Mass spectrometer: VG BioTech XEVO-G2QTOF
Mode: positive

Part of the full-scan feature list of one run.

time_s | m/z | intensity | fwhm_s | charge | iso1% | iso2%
315 | 592.260 | 8.5e1 | 4 | - | - | -
315 | 209.102 | 4.2e1 | 4 | - | - | -
315 | 608.291 | 2.9e3 | 4 | - | - | -
315 | 590.280 | 2.2e3 | 3 | 1 | 43 | 10
315 | 122.027 | 1.6e3 | 3 | - | - | -
315 | 169.085 | 9.6e2 | 4 | 1 | 12 | 17
315 | 173.096 | 4.0e2 | 4 | - | - | -
315 | 125.096 | 1.7e2 | 5 | - | - | -
315 | 610.269 | 1.3e2 | 4 | - | - | -
317 | 170.094 | 4.3e1 | 5 | - | - | -
322 | 737.332 | 5.2e3 | 4 | 1 | 44 | 13
322 | 719.320 | 1.4e3 | 3 | - | - | -
322 | 217.081 | 6.0e2 | 3 | - | - | -
322 | 301.179 | 1.4e2 | 2 | - | - | -
322 | 433.242 | 7.3e1 | 3 | - | - | -
323 | 122.027 | 2.1e2 | 2 | - | - | -
323 | 551.241 | 1.9e2 | 3 | - | - | -
323 | 590.282 | 1.6e2 | 2 | - | - | -
323 | 130.047 | 1.6e2 | 3 | - | - | -
323 | 425.231 | 9.1e1 | 3 | - | - | -
323 | 552.251 | 5.6e1 | 3 | - | - | -
324 | 251.069 | 2.3e2 | 3 | - | - | -
324 | 534.222 | 5.0e1 | 4 | - | - | -
330 | 169.085 | 1.7e3 | 8 | - | - | -
330 | 503.266 | 4.0e2 | 3 | - | - | -
331 | 125.098 | 1.7e2 | 5 | - | - | -
331 | 125.059 | 9.2e1 | 7 | - | - | -
332 | 107.084 | 5.9e1 | 8 | - | - | -
333 | 125.093 | 1.9e2 | 6 | - | - | -
333 | 153.093 | 1.4e2 | 4 | - | - | -
333 | 125.055 | 5.6e1 | 6 | - | - | -
334 | 123.079 | 3.4e2 | 4 | - | - | -
347 | 568.230 | 7.6e2 | 10 | - | - | -
347 | 169.085 | 3.1e3 | 10 | 1 | 6 | -
347 | 123.080 | 3.7e2 | 10 | - | - | -
347 | 125.098 | 2.6e2 | 4 | - | - | -
347 | 151.074 | 1.7e2 | 7 | - | - | -
348 | 433.224 | 1.6e2 | 6 | - | - | -
348 | 549.213 | 1.4e2 | 4 | - | - | -
349 | 567.226 | 2.4e3 | 10 | - | - | -
349 | 568.221 | 7.0e2 | 8 | 1 | 28 | -
349 | 125.094 | 2.8e2 | 10 | - | - | -
349 | 265.158 | 1.5e2 | 7 | - | - | -
349 | 145.105 | 3.7e1 | 9 | - | - | -
351 | 469.252 | 1.2e2 | 8 | - | - | -
353 | 125.059 | 9.8e1 | 8 | - | - | -
353 | 237.128 | 6.6e1 | 9 | - | - | -
353 | 397.208 | 4.7e1 | 7 | - | - | -
353 | 265.163 | 1.3e2 | 5 | - | - | -
355 | 107.083 | 7.8e1 | 15 | - | - | -
363 | 123.080 | 8.6e1 | 4 | - | - | -
373 | 125.093 | 1.2e2 | 7 | - | - | -
376 | 123.080 | 1.6e2 | 5 | - | - | -
407 | 449.231 | 1.7e2 | 2 | - | - | -
414 | 123.082 | 1.5e2 | 4 | - | - | -
414 | 169.086 | 2.8e3 | 5 | - | - | -
414 | 301.181 | 1.2e3 | 3 | - | - | -
414 | 171.081 | 2.2e2 | 5 | - | - | -
415 | 469.260 | 6.0e3 | 3 | 1 | 31 | -
415 | 283.169 | 3.2e3 | 5 | - | - | -
415 | 433.238 | 2.3e3 | 3 | - | - | -
415 | 265.159 | 1.5e3 | 2 | - | - | -
415 | 451.246 | 1.1e3 | 3 | - | - | -
415 | 281.161 | 4.0e1 | 6 | - | - | -
416 | 415.225 | 2.7e2 | 6 | - | - | -
433 | 415.249 | 3.5e1 | 3 | - | - | -
434 | 415.226 | 1.3e2 | 4 | - | - | -
434 | 434.243 | 1.1e2 | 3 | - | - | -
434 | 433.238 | 3.5e2 | 4 | - | - | -
444 | 435.251 | 3.4e2 | 3 | 1 | 37 | -
444 | 265.163 | 9.6e1 | 3 | - | - | -
648 | 606.246 | 1.8e2 | 3 | - | - | -
648 | 607.251 | 4.4e2 | 3 | 1 | 43 | -
650 | 607.273 | 1.7e2 | 3 | - | - | -
655 | 95.088 | 4.3e1 | 7 | - | - | -
667 | 621.270 | 8.2e3 | 2 | 1 | 48 | -
667 | 561.249 | 1.3e3 | 3 | - | - | -
670 | 461.231 | 1.8e2 | 4 | - | - | -
670 | 460.213 | 9.7e1 | 6 | - | - | -
671 | 593.275 | 1.1e4 | 4 | 1 | 50 | 9
671 | 533.255 | 1.5e3 | 3 | - | - | -
671 | 564.251 | 4.5e1 | 5 | - | - | -
674 | 533.274 | 1.4e2 | 2 | - | - | -
683 | 549.289 | 1.7e2 | 3 | - | - | -
683 | 610.318 | 1.5e2 | 4 | - | - | -
683 | 519.253 | 1.0e2 | 6 | - | - | -
684 | 607.292 | 2.4e4 | 3 | 1 | 36 | 8
684 | 547.270 | 3.5e3 | 3 | 1 | 43 | -
684 | 461.229 | 8.9e2 | 4 | - | - | -
684 | 606.276 | 2.2e2 | 6 | - | - | -
684 | 459.221 | 1.1e2 | 4 | - | - | -
684 | 519.279 | 1.1e2 | 2 | - | - | -
684 | 492.241 | 4.6e1 | 3 | - | - | -
684 | 606.292 | 4.8e2 | 5 | - | - | -
684 | 460.229 | 3.5e2 | 3 | - | - | -
685 | 434.242 | 8.2e1 | 3 | - | - | -
707 | 142.123 | 2.3e2 | 8 | - | - | -
722 | 143.130 | 4.1e1 | 5 | - | - | -
731 | 142.121 | 2.5e2 | 17 | 1 | 18 | -
733 | 103.955 | 4.3e1 | 7 | - | - | -
740 | 101.069 | 4.2e1 | 7 | - | - | -
749 | 103.954 | 4.0e1 | 4 | - | - | -
757 | 224.166 | 1.4e2 | 2 | - | - | -
763 | 111.077 | 2.5e1 | 7 | - | - | -
764 | 142.123 | 5.7e2 | 4 | - | - | -
764 | 111.082 | 7.4e1 | 4 | - | - | -
831 | 97.966 | 5.9e1 | 7 | - | - | -
848 | 97.972 | 5.0e1 | 2 | - | - | -
896 | 97.968 | 6.0e1 | 2 | - | - | -
